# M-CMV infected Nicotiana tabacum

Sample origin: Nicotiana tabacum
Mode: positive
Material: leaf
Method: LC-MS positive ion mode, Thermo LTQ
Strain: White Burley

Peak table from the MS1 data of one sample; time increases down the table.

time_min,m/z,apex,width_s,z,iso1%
4.20,331.3,1.5e4,4,-,-
4.20,364.3,1.4e4,9,-,-
4.21,496.6,3.4e4,3,1,52
4.21,546.7,1.5e4,4,-,-
4.21,859.6,1.5e4,8,-,-
4.21,407.3,4.8e4,2,1,31
4.21,402.2,2.9e4,2,-,-
4.22,218.1,3.9e4,2,-,-
4.22,805.3,3.3e4,4,-,-
4.22,837.2,2.9e4,4,1,59
4.22,226.2,1.9e4,3,-,-
4.22,194.2,6.9e4,2,-,-
4.22,217.2,6.3e4,2,-,-
4.22,643.7,3.0e4,2,-,-
4.22,435.3,2.8e4,2,1,44
4.22,469.5,2.6e4,4,1,32
4.22,361.5,2.2e4,7,-,-
4.22,254.2,1.5e4,5,-,-
4.23,193.2,1.7e4,6,-,-
4.24,390.3,4.9e4,2,-,-
4.24,250.1,4.2e4,3,-,-
4.24,389.3,3.1e4,2,-,-
4.24,446.5,2.9e4,3,-,-
4.24,255.3,2.5e4,3,-,-
4.24,522.4,1.7e4,3,-,-
4.25,86.3,2.1e4,5,-,-
4.25,501.6,1.9e4,4,-,-
4.25,836.9,1.9e4,3,-,-
4.25,744.2,1.7e4,8,-,-
4.25,821.2,1.5e4,3,1,70
4.25,449.8,6.1e4,3,-,-
4.25,309.3,4.4e4,3,1,27
4.25,260.3,4.1e4,2,1,26
4.25,665.8,2.6e4,3,1,32
4.25,740.4,1.7e4,2,-,-
4.25,388.3,1.5e4,13,-,-
4.26,367.4,4.3e4,3,1,30
4.26,405.5,3.9e4,2,-,-
4.26,238.2,3.0e4,2,-,-
4.26,860.6,1.4e4,6,-,-
4.27,362.2,5.1e4,7,1,40
4.27,549.3,3.4e4,1,-,-
4.27,406.5,2.3e4,5,-,-
4.27,428.4,1.7e4,4,-,-
4.27,554.4,1.5e4,8,-,-
4.28,461.5,3.0e4,2,-,-
4.28,954.5,5.1e4,2,1,78
4.28,392.4,4.1e4,3,-,-
4.28,433.4,3.3e4,2,-,-
4.28,639.9,3.0e4,3,-,-
4.28,371.5,2.9e4,3,-,-
4.28,466.4,2.4e4,3,-,-
4.28,458.5,1.5e4,2,-,-
4.29,268.1,5.7e4,2,-,-
4.29,464.6,5.4e4,3,-,-
4.29,807.4,3.8e4,2,1,59
4.29,378.5,3.0e4,2,-,-
4.29,687.7,2.2e4,3,-,-
4.29,502.4,1.9e4,7,-,-
4.29,500.1,1.7e4,6,-,-
4.29,610.3,1.6e4,7,-,-
4.29,416.3,1.6e4,9,-,-
4.29,640.2,1.5e4,2,-,-
4.29,845.0,1.5e4,3,-,-
4.29,829.8,1.5e4,4,1,73
4.29,976.7,1.4e4,2,-,-
4.30,501.4,2.7e4,3,-,-
4.30,749.6,1.5e4,8,1,67
4.30,471.4,1.4e4,8,-,-
4.30,415.5,1.6e4,11,-,-
4.31,479.3,4.4e4,3,1,37
4.31,398.5,1.9e4,6,-,-
4.31,439.5,1.6e4,4,-,-
4.31,468.5,1.5e4,16,-,-
4.32,323.3,7.0e4,2,1,29
4.32,344.3,3.9e4,3,-,-
4.33,390.3,4.0e4,2,-,-
4.33,405.3,3.7e4,2,-,-
4.33,208.2,2.6e4,3,-,-
4.33,406.4,2.3e4,2,-,-
4.33,226.2,1.8e4,4,-,-
4.33,743.6,1.4e4,11,-,-
4.33,494.0,7.4e4,3,-,-
4.33,413.4,3.3e4,3,-,-
4.33,334.4,2.3e4,3,-,-
4.33,495.4,1.7e4,3,-,-
4.33,447.2,1.5e4,3,-,-
4.34,488.2,7.6e4,2,1,28
4.34,381.4,3.6e4,2,-,-
4.34,493.4,3.6e4,4,-,-
4.34,190.1,3.5e4,5,-,-
4.34,300.3,2.3e4,3,-,-
4.34,382.5,1.9e4,2,-,-
4.34,265.3,1.8e4,8,-,-
4.34,243.3,1.7e4,2,-,-
4.34,315.3,1.7e4,3,-,-
4.36,258.3,3.8e4,2,1,23
4.36,509.3,3.2e4,3,1,51
4.36,387.4,2.1e4,5,-,-
4.36,330.4,1.9e4,6,-,-
4.36,578.3,1.8e4,5,-,-
4.36,753.6,1.6e4,2,-,-
4.36,518.4,1.5e4,15,-,-
4.36,508.5,5.6e4,2,-,-
4.36,357.3,2.3e4,5,-,-
4.36,352.4,1.8e4,2,-,-
4.36,351.4,1.8e4,10,-,-
4.36,365.4,1.6e4,8,-,-
4.36,332.3,1.4e4,4,-,-
4.37,86.3,3.3e4,6,-,-
4.37,377.3,2.9e4,3,-,-
4.37,189.1,2.4e4,5,-,-
4.37,805.4,2.4e4,2,-,-
4.37,422.4,2.1e4,4,-,-
4.37,432.5,2.1e4,10,-,-
4.37,306.2,1.9e4,2,-,-
4.37,414.5,1.9e4,7,-,-
4.37,579.1,1.8e4,4,-,-
4.37,580.3,1.8e4,4,-,-
4.37,423.4,1.8e4,2,-,-
4.37,311.3,1.5e4,4,-,-
4.37,440.5,1.5e4,9,-,-
4.37,561.7,1.4e4,6,-,-
4.38,371.7,2.2e4,5,-,-
4.38,775.7,1.9e4,1,-,-
4.38,835.5,1.9e4,3,1,55
4.38,827.7,1.5e4,4,-,-
4.38,512.5,1.4e4,4,-,-
4.38,542.7,1.4e4,11,-,-
4.38,523.5,4.6e4,3,-,-
4.38,225.2,3.5e4,3,-,-
4.38,502.6,2.0e4,4,1,53
4.38,777.5,1.8e4,5,-,-
4.38,517.6,1.7e4,6,-,-
4.39,444.5,1.8e4,4,-,-
4.39,744.4,1.7e4,6,-,-
4.39,778.3,1.6e4,3,-,-
4.39,397.4,1.5e4,8,-,-
4.39,533.5,1.5e4,10,-,-
4.40,537.8,6.2e4,3,1,27
4.40,442.4,1.6e4,5,-,-
4.41,520.3,1.4e4,8,-,-
4.41,362.3,3.3e4,3,-,-
4.41,482.6,2.4e4,5,-,-
4.41,823.4,1.8e4,2,-,-
4.42,288.2,3.2e4,3,-,-
4.42,819.7,1.5e4,3,-,-
4.43,358.5,6.4e4,2,-,-
4.43,552.5,3.6e4,2,1,47
4.43,505.4,2.4e4,4,-,-
4.43,296.2,2.2e4,4,-,-
4.43,546.7,2.0e4,3,-,-
4.44,359.4,3.2e4,3,-,-
4.44,453.4,2.1e4,6,1,45
4.44,850.7,2.1e4,3,-,-
4.44,101.0,2.0e4,49,-,-
4.44,515.5,1.6e4,10,-,-
4.44,502.3,1.6e4,5,-,-
4.44,343.3,1.5e4,4,-,-
4.44,499.6,1.5e4,6,-,-
4.44,587.6,4.3e4,3,1,37
4.44,851.4,3.3e4,4,1,54
4.44,860.4,1.7e4,4,1,76
4.44,636.6,1.6e4,4,-,-
4.44,503.3,1.5e4,7,-,-
4.44,846.6,1.4e4,3,-,-
4.45,548.6,7.1e4,2,1,51
4.45,483.3,4.3e4,4,1,45
4.47,582.0,4.5e4,3,-,-
4.47,292.3,3.2e4,2,-,-
4.47,374.3,2.2e4,3,-,-
4.47,589.5,2.0e4,2,1,53
4.47,563.5,1.8e4,8,-,-
4.47,433.4,7.8e4,2,1,35
4.47,416.5,3.5e4,2,1,44
4.47,346.1,3.1e4,2,-,-
4.47,427.5,2.7e4,3,-,-
4.47,411.0,2.6e4,2,-,-
4.47,597.5,1.9e4,5,-,-
4.47,286.3,1.9e4,2,-,-
4.47,585.5,1.7e4,10,-,-
4.47,249.3,1.7e4,3,-,-
4.47,329.3,1.7e4,7,-,-
4.47,559.5,1.4e4,20,-,-
4.48,954.5,7.0e4,2,1,89
4.48,360.3,2.2e4,5,-,-
4.48,389.4,2.1e4,4,-,-
4.48,448.4,2.1e4,6,-,-
4.49,596.7,2.5e4,3,-,-
4.49,383.6,1.8e4,2,-,-
4.49,328.4,1.5e4,10,-,-
4.50,598.3,6.9e4,2,1,33
4.50,603.4,3.4e4,3,-,-
4.50,638.6,2.4e4,3,1,46
4.50,604.5,2.3e4,2,-,-
4.50,361.4,1.9e4,13,-,-
4.50,465.4,1.7e4,4,-,-
4.50,637.5,1.6e4,4,-,-
4.50,86.3,2.8e4,3,-,-
4.50,462.7,1.6e4,2,-,-
